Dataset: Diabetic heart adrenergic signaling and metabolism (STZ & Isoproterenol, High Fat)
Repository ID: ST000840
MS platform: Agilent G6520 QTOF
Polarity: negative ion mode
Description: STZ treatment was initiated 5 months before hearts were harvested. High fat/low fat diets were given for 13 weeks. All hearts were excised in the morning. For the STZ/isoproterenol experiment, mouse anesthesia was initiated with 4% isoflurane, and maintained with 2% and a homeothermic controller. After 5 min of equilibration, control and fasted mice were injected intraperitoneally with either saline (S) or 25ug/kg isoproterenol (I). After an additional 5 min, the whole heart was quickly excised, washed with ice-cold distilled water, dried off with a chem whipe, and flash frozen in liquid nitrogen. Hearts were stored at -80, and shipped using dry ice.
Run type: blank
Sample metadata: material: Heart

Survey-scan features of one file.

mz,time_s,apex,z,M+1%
404.790,655,1.9e3,-,-
492.885,655,1.9e3,-,-
362.803,655,1.9e3,-,-
253.019,655,1.5e3,-,-
371.883,655,1.4e3,-,-
214.944,656,5.7e3,-,-
207.966,656,5.1e3,-,-
358.980,656,4.8e3,-,-
298.961,656,4.2e3,-,-
380.879,656,4.1e3,-,-
428.883,656,3.6e3,-,-
486.839,656,3.1e3,-,-
420.876,656,2.8e3,-,-
380.959,656,2.8e3,-,-
464.862,656,1.9e3,-,-
276.978,656,1.8e3,-,-
356.919,656,1.6e3,-,-
382.938,656,1.6e3,-,-
126.994,656,1.4e3,-,-
231.056,657,5.2e3,-,-
279.050,657,4.2e3,-,-
362.915,657,3.9e3,-,-
187.982,657,2.7e3,-,-
631.809,657,2.1e3,-,-
624.726,657,1.9e3,-,-
671.800,657,1.8e3,-,-
737.772,657,1.8e3,-,-
404.922,657,1.7e3,-,-
534.843,657,1.7e3,-,-
230.062,657,1.5e3,-,-
477.844,657,1.4e3,-,-
640.802,657,1.4e3,-,-
232.009,658,6.1e3,-,-
210.027,658,5.3e3,-,-
190.000,658,3.7e3,-,-
313.926,658,3.2e3,-,-
353.922,658,3.1e3,-,-
728.691,658,2.8e3,-,-
467.892,658,2.6e3,-,-
401.920,658,2.4e3,-,-
